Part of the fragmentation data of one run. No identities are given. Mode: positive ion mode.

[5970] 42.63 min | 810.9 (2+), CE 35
1222.6 <66>
1221.6 <80>
1165.5 <106>
1164.6 <171>
1065.5 <66>
994.5 <67>
793.3 <64>
789.1 <39>
788.2 <119>
737.6 <142>
736.7 <1000>
728.4 <37>
722.7 <204>
680.6 <395>
679.9 <317>
666.6 <81>
665.9 <105>
308.2 <30>

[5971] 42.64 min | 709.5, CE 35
598.5 <209>
597.5 <1000>
596.6 <780>
595.5 <872>
578.5 <20>
577.5 <39>
539.5 <24>
317.4 <38>

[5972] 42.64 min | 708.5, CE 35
597.6 <242>
596.5 <376>
595.5 <1000>
317.3 <27>

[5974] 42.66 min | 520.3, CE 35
503.4 <257>
502.4 <1000>
185.2 <21>
184.1 <467>

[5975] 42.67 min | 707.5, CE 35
596.5 <215>
595.5 <1000>

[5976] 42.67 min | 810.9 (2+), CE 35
1222.7 <49>
1221.6 <98>
1165.6 <104>
1164.6 <180>
1066.5 <39>
1065.5 <85>
794.1 <40>
793.2 <94>
788.5 <108>
787.9 <96>
737.6 <251>
736.6 <1000>
728.6 <41>
722.6 <181>
681.0 <127>
680.1 <593>
667.0 <47>
666.0 <133>

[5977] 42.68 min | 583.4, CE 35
565.5 <80>
564.5 <26>
492.5 <329>
491.4 <1000>
477.5 <40>
438.4 <27>
426.5 <25>
425.4 <93>
399.2 <50>
385.3 <27>
377.4 <23>
364.4 <34>
263.4 <27>
261.2 <25>
247.2 <34>
221.3 <144>
209.3 <42>
203.1 <26>

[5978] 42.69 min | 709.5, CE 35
613.6 <21>
598.5 <187>
597.5 <986>
596.5 <788>
595.5 <1000>
577.5 <28>
522.6 <21>
337.5 <23>
317.4 <44>

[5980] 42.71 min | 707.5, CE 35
596.6 <236>
595.5 <1000>
317.5 <32>

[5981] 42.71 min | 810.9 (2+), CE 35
1221.6 <89>
1166.8 <45>
1165.6 <112>
1164.6 <189>
1065.5 <60>
994.6 <53>
793.6 <62>
788.5 <170>
787.8 <71>
737.5 <165>
736.6 <1000>
727.6 <44>
722.6 <93>
681.2 <67>
680.5 <269>
679.9 <352>
666.7 <101>
665.8 <117>

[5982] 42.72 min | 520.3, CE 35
503.5 <253>
502.4 <1000>
185.2 <31>
184.1 <477>

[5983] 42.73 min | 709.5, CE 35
689.4 <29>
613.8 <27>
598.7 <187>
597.5 <1000>
596.5 <771>
595.5 <878>
578.6 <27>
317.5 <43>

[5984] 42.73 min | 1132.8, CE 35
1102.5 <36>
1101.5 <1000>
1043.5 <25>
665.5 <27>

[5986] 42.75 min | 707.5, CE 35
596.5 <182>
595.5 <1000>
577.4 <21>
335.5 <24>
317.3 <34>

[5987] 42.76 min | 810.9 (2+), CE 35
1221.7 <137>
1166.6 <79>
1165.6 <146>
1164.6 <274>
1066.6 <89>
1065.5 <132>
994.5 <90>
793.7 <114>
788.2 <256>
737.1 <871>
736.4 <1000>
727.8 <175>
723.1 <200>
722.4 <141>
681.0 <148>
680.1 <923>
666.6 <165>
665.8 <100>

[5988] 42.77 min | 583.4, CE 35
566.4 <35>
565.4 <98>
492.4 <271>
491.4 <1000>
477.3 <43>
425.5 <102>
399.4 <32>
385.5 <32>
377.3 <30>
364.4 <33>
331.3 <25>
287.4 <35>
247.3 <32>
237.2 <32>
235.3 <38>
221.1 <128>
207.2 <34>
203.3 <29>

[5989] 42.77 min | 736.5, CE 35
624.6 <24>
623.6 <28>
596.5 <333>
595.5 <1000>

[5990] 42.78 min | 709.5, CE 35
689.5 <27>
613.7 <22>
598.5 <245>
597.5 <1000>
596.5 <734>
595.5 <953>
319.3 <24>
317.3 <58>

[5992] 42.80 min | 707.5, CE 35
596.6 <215>
595.5 <1000>
577.7 <22>
317.3 <44>

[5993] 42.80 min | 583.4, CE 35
566.6 <28>
565.5 <67>
492.4 <252>
491.4 <1000>
425.4 <56>
399.3 <49>
385.2 <41>
377.3 <33>
364.3 <27>
299.1 <25>
287.3 <40>
285.4 <22>
261.3 <41>
247.4 <27>
221.2 <130>
209.3 <24>
203.2 <26>
171.3 <24>

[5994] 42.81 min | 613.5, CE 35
596.6 <397>
595.5 <1000>
577.4 <82>
557.5 <137>
543.6 <100>
539.5 <302>
529.5 <95>
522.5 <118>
521.5 <393>
517.5 <99>
503.5 <278>
489.6 <173>
450.2 <77>
411.1 <77>
337.5 <93>
335.3 <133>
315.4 <79>
259.3 <98>

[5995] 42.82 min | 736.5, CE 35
624.5 <24>
623.5 <40>
596.5 <333>
595.5 <1000>

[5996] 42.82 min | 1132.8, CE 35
1101.5 <1000>
1083.6 <27>
1043.2 <26>
665.1 <33>

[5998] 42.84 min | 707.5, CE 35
596.5 <191>
595.5 <1000>
559.6 <20>
317.4 <27>

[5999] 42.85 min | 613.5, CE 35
596.6 <284>
595.4 <1000>
577.7 <76>
557.4 <91>
543.5 <62>
540.5 <75>
539.5 <225>
529.4 <88>
522.5 <103>
521.4 <347>
503.5 <229>
489.4 <115>
450.4 <67>
449.1 <66>
399.3 <76>
337.5 <84>
335.4 <128>
333.3 <61>

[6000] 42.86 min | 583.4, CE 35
566.6 <33>
565.4 <77>
492.5 <303>
491.4 <1000>
477.4 <41>
425.3 <86>
399.5 <50>
377.4 <36>
375.0 <25>
364.4 <28>
287.2 <25>
261.3 <23>
247.3 <31>
235.3 <25>
222.3 <30>
221.2 <127>
209.2 <25>
207.3 <29>

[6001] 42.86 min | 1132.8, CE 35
1102.9 <26>
1102.3 <36>
1101.4 <1000>
1083.6 <22>
1043.3 <38>
665.2 <24>

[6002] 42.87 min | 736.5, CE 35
623.6 <22>
596.5 <326>
595.5 <1000>

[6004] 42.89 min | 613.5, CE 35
596.6 <317>
595.5 <1000>
558.9 <66>
543.5 <70>
540.6 <87>
539.5 <222>
529.4 <88>
522.5 <126>
521.4 <445>
504.6 <91>
503.5 <274>
489.5 <114>
475.4 <76>
449.4 <71>
399.4 <74>
337.3 <98>
335.3 <98>
333.3 <74>

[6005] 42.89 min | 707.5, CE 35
596.5 <221>
595.4 <1000>
317.3 <38>

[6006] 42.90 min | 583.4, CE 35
566.5 <32>
565.4 <89>
547.5 <29>
492.4 <221>
491.4 <1000>
477.3 <28>
443.3 <24>
427.4 <22>
425.4 <85>
399.4 <76>
385.3 <30>
377.4 <30>
364.0 <38>
247.2 <30>
235.2 <23>
221.3 <129>
209.3 <36>
203.1 <29>

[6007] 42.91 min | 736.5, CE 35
623.5 <28>
596.5 <346>
595.5 <1000>

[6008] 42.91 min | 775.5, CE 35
757.4 <1000>
756.4 <108>
739.3 <521>
721.5 <422>
697.4 <223>
679.6 <78>
628.8 <81>
613.7 <860>
613.1 <82>
611.5 <80>
602.4 <95>
596.4 <80>
548.5 <368>
497.4 <134>
365.4 <103>
359.5 <82>
335.4 <136>
307.9 <136>

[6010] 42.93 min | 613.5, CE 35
596.5 <298>
595.5 <1000>
577.6 <115>
557.5 <76>
543.4 <94>
540.6 <103>
539.5 <295>
529.4 <106>
522.5 <143>
521.4 <498>
517.5 <73>
504.6 <71>
503.4 <287>
489.5 <125>
449.6 <84>
397.2 <84>
337.4 <184>
335.2 <159>

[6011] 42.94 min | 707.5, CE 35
614.7 <20>
596.6 <223>
595.5 <1000>
521.5 <22>
317.4 <45>

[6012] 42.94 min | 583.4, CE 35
566.4 <36>
565.4 <89>
547.4 <29>
492.4 <236>
491.4 <1000>
477.2 <35>
443.4 <30>
425.4 <91>
399.4 <66>
390.3 <36>
385.4 <38>
377.4 <36>
364.4 <42>
287.3 <30>
261.2 <47>
221.1 <123>
209.2 <49>
203.4 <26>

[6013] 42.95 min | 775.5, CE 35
758.2 <144>
757.4 <1000>
756.5 <124>
740.5 <150>
739.4 <602>
738.6 <122>
726.8 <120>
721.4 <385>
703.6 <118>
697.5 <201>
655.5 <170>
635.1 <99>
613.6 <931>
489.7 <113>
461.3 <99>
405.2 <99>
369.1 <102>
317.6 <101>

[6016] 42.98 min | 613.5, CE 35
596.6 <391>
595.5 <1000>
577.6 <74>
557.6 <88>
543.4 <99>
539.5 <273>
522.6 <180>
521.4 <456>
517.5 <101>
515.5 <79>
504.5 <75>
503.4 <311>
501.5 <71>
489.5 <112>
450.3 <75>
399.4 <84>
337.3 <109>
335.4 <145>

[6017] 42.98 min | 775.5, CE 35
757.4 <959>
740.4 <267>
739.2 <610>
721.7 <935>
698.4 <179>
697.4 <314>
662.4 <288>
655.4 <193>
614.7 <319>
613.2 <1000>
603.8 <165>
602.6 <164>
599.4 <177>
573.6 <234>
563.2 <169>
443.2 <253>
376.0 <180>
311.6 <185>

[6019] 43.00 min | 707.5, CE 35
596.5 <206>
595.5 <1000>
577.6 <34>
317.4 <48>
315.3 <22>

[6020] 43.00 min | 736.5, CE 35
623.7 <29>
596.5 <396>
595.5 <1000>

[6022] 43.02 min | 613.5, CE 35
596.5 <386>
595.5 <1000>
557.7 <88>
543.5 <87>
540.6 <90>
539.5 <222>
529.5 <76>
522.4 <176>
521.4 <369>
517.5 <64>
504.6 <75>
503.5 <224>
489.5 <84>
450.3 <64>
449.3 <76>
398.4 <67>
337.3 <96>
335.2 <160>

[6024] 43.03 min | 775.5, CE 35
757.5 <1000>
756.8 <286>
742.1 <90>
739.5 <592>
721.5 <206>
703.5 <82>
679.7 <81>
663.5 <115>
658.6 <126>
647.7 <136>
613.3 <516>
500.5 <85>
479.4 <263>
459.5 <123>
447.3 <82>
445.5 <93>
405.3 <115>
369.1 <114>

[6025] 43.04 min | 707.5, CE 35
596.6 <177>
595.4 <1000>
317.4 <38>

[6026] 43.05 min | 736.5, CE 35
596.5 <374>
595.5 <1000>

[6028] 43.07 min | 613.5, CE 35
596.7 <264>
595.5 <1000>
557.5 <55>
543.5 <92>
540.6 <101>
539.5 <259>
529.5 <54>
522.5 <141>
521.5 <359>
517.5 <58>
504.5 <58>
503.4 <223>
489.4 <91>
475.5 <56>
450.4 <54>
337.4 <90>
335.2 <128>
333.4 <77>

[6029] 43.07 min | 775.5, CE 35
758.4 <157>
757.4 <1000>
756.6 <160>
739.6 <808>
738.6 <133>
721.3 <395>
697.5 <205>
614.7 <378>
613.6 <964>
612.6 <126>
595.5 <126>
519.2 <173>
497.2 <148>
479.3 <264>
461.3 <176>
405.1 <147>
349.2 <134>
323.2 <155>

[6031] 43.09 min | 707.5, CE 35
596.6 <186>
595.5 <1000>
577.5 <28>
317.3 <20>

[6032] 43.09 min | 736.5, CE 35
623.4 <27>
596.4 <369>
595.5 <1000>

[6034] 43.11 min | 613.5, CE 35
596.4 <365>
595.5 <1000>
577.6 <71>
557.5 <124>
543.5 <111>
539.5 <255>
529.4 <83>
522.5 <167>
521.4 <409>
517.4 <92>
503.4 <228>
489.4 <107>
369.4 <68>
355.4 <76>
337.4 <96>
335.3 <125>
333.4 <72>
241.4 <75>

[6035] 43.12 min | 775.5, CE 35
757.4 <1000>
739.5 <751>
721.5 <521>
709.5 <122>
701.8 <192>
697.5 <326>
680.6 <96>
614.6 <250>
613.5 <688>
595.5 <134>
593.4 <100>
548.2 <139>
479.4 <214>
419.4 <112>
406.3 <95>
405.3 <146>
369.3 <176>
335.2 <130>

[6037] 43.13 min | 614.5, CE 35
596.5 <407>
595.5 <1000>
577.5 <93>
557.5 <110>
543.5 <94>
540.6 <111>
539.5 <234>
529.5 <85>
522.5 <121>
521.4 <453>
504.4 <74>
503.3 <234>
491.4 <70>
489.4 <101>
475.4 <67>
337.4 <121>
335.3 <85>
333.4 <97>

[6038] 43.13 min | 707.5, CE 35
613.6 <24>
596.5 <241>
595.4 <1000>
317.2 <46>

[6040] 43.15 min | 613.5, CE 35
596.5 <294>
595.5 <1000>
577.5 <60>
557.6 <97>
543.4 <70>
540.7 <77>
539.4 <183>
522.5 <169>
521.5 <429>
517.5 <80>
503.5 <248>
489.5 <159>
487.5 <59>
447.5 <64>
337.4 <129>
335.4 <100>
333.3 <69>
259.4 <84>

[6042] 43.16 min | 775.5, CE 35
758.6 <277>
757.4 <983>
755.5 <57>
740.6 <74>
739.5 <691>
721.6 <326>
703.5 <90>
679.7 <61>
614.7 <158>
613.5 <1000>
539.5 <63>
479.2 <114>
463.4 <106>
455.3 <56>
405.3 <121>
387.1 <85>
335.5 <256>
308.1 <73>

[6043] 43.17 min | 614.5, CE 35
597.6 <62>
596.4 <402>
595.5 <1000>
557.6 <86>
543.6 <81>
540.5 <74>
539.4 <216>
531.5 <62>
522.5 <142>
521.5 <432>
517.4 <66>
503.5 <203>
489.4 <85>
433.4 <63>
337.4 <138>
335.3 <88>
333.3 <81>
259.3 <63>

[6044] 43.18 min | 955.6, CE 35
757.3 <70>
614.5 <297>
613.5 <1000>
596.5 <60>
595.5 <140>
543.4 <24>
521.5 <45>
503.5 <25>
337.4 <42>
335.2 <62>
333.3 <22>

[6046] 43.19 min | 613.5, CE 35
596.6 <292>
595.5 <1000>
557.5 <104>
543.5 <72>
540.4 <139>
539.4 <217>
529.4 <92>
522.5 <198>
521.5 <289>
515.6 <68>
504.6 <75>
503.6 <285>
491.5 <69>
489.3 <115>
351.5 <62>
337.4 <123>
335.3 <119>
333.3 <100>

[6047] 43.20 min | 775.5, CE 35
758.6 <107>
757.3 <1000>
740.5 <79>
739.5 <593>
721.4 <436>
697.4 <269>
637.4 <84>
613.6 <789>
612.5 <126>
479.4 <164>
461.3 <96>
456.4 <79>
433.3 <72>
423.4 <75>
405.0 <77>
369.5 <90>
335.2 <102>
311.5 <92>

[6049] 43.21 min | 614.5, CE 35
597.5 <94>
596.5 <345>
595.5 <1000>
577.6 <62>
557.3 <89>
543.4 <89>
540.5 <72>
539.5 <188>
529.4 <77>
522.5 <148>
521.5 <372>
504.5 <82>
503.4 <203>
501.5 <61>
489.4 <99>
475.5 <89>
337.4 <93>
335.5 <80>

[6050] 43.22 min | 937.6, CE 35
917.8 <239>
877.5 <215>
870.5 <165>
847.3 <208>
804.6 <344>
790.3 <1000>
775.4 <233>
757.4 <618>
678.8 <242>
614.4 <182>
576.9 <203>
575.6 <372>
570.6 <178>
559.0 <295>
497.7 <152>
337.5 <340>
327.4 <204>
313.5 <134>

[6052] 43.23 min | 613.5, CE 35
596.6 <361>
595.5 <1000>
577.4 <74>
557.6 <74>
543.6 <88>
539.5 <282>
522.6 <143>
521.5 <415>
517.5 <90>
504.5 <80>
503.6 <233>
489.5 <84>
475.4 <148>
409.4 <65>
341.5 <63>
337.4 <90>
335.2 <117>
261.5 <74>

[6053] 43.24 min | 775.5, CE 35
757.3 <983>
740.3 <101>
739.6 <516>
721.6 <334>
709.1 <133>
703.5 <156>
697.4 <422>
637.7 <104>
614.7 <222>
613.6 <1000>
595.7 <115>
529.8 <111>
497.4 <148>
479.3 <119>
419.2 <140>
405.2 <443>
369.3 <209>
335.4 <330>

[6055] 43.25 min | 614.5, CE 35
597.6 <84>
596.6 <334>
595.5 <1000>
577.5 <100>
557.6 <74>
543.6 <123>
540.5 <99>
539.5 <307>
529.5 <71>
522.6 <146>
521.5 <431>
517.5 <92>
504.6 <79>
503.5 <323>
489.5 <155>
475.5 <78>
337.3 <117>
335.4 <114>

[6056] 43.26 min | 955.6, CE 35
775.2 <22>
757.3 <62>
614.5 <307>
613.5 <1000>
596.5 <66>
595.5 <152>
539.5 <27>
521.6 <42>
503.5 <25>
337.3 <31>
335.4 <58>

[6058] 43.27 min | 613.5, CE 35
596.6 <292>
595.5 <1000>
577.4 <88>
557.6 <61>
543.5 <62>
540.5 <81>
539.4 <309>
529.5 <101>
522.6 <178>
521.5 <418>
517.4 <76>
503.4 <230>
489.4 <105>
397.4 <69>
337.4 <168>
335.4 <107>
333.3 <71>
243.2 <61>

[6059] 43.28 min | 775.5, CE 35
758.5 <114>
757.4 <1000>
755.4 <96>
753.6 <93>
739.6 <637>
738.8 <127>
721.5 <329>
697.5 <117>
685.8 <85>
679.6 <156>
678.0 <73>
613.6 <568>
587.8 <76>
575.6 <81>
479.3 <203>
461.3 <180>
405.3 <242>
310.2 <92>

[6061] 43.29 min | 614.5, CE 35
597.5 <67>
596.5 <422>
595.5 <1000>
577.4 <97>
557.3 <93>
543.6 <79>
540.5 <127>
539.5 <234>
531.5 <62>
529.5 <69>
522.5 <137>
521.6 <365>
504.5 <77>
503.5 <227>
489.4 <75>
337.4 <99>
335.3 <165>
333.3 <66>

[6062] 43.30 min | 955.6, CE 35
757.3 <76>
614.5 <257>
613.5 <1000>
596.6 <53>
595.5 <147>
521.6 <29>
337.5 <25>
335.3 <62>

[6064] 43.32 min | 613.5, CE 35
596.5 <254>
595.5 <1000>
577.6 <98>
557.5 <88>
543.6 <82>
540.5 <128>
539.5 <280>
529.4 <89>
522.6 <179>
521.5 <459>
517.5 <64>
504.5 <79>
503.5 <243>
489.6 <134>
475.5 <63>
449.3 <83>
337.5 <125>
335.3 <135>

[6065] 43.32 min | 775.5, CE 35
757.4 <1000>
756.8 <108>
740.5 <72>
739.4 <372>
722.3 <77>
721.6 <402>
703.7 <172>
697.3 <107>
679.5 <73>
653.6 <51>
647.5 <61>
614.5 <112>
613.4 <450>
595.5 <106>
573.2 <49>
405.4 <119>
369.3 <83>
335.3 <66>

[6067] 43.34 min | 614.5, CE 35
596.5 <410>
595.5 <1000>
557.6 <81>
543.5 <105>
540.6 <70>
539.5 <268>
529.5 <63>
522.6 <127>
521.5 <465>
503.6 <217>
489.4 <132>
475.4 <87>
443.6 <74>
349.3 <70>
341.3 <66>
337.4 <144>
335.3 <100>
241.3 <76>

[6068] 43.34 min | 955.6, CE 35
757.3 <39>
614.5 <300>
613.5 <1000>
596.5 <45>
595.5 <156>
521.6 <26>
503.4 <31>
337.4 <29>
335.4 <64>

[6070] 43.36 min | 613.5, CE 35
596.6 <215>
595.5 <1000>
557.4 <74>
543.4 <72>
540.6 <75>
539.5 <248>
529.5 <81>
522.5 <172>
521.5 <404>
517.6 <91>
504.6 <80>
503.6 <212>
489.6 <94>
475.6 <77>
369.6 <62>
337.5 <87>
335.4 <104>
333.3 <89>

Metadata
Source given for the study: Glycine max
Mass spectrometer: LTQ-FT (Thermo Fisher Scientific)
This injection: organism: Glycine max; cultivar: Kamogawashichiri; tissue: green seed
Data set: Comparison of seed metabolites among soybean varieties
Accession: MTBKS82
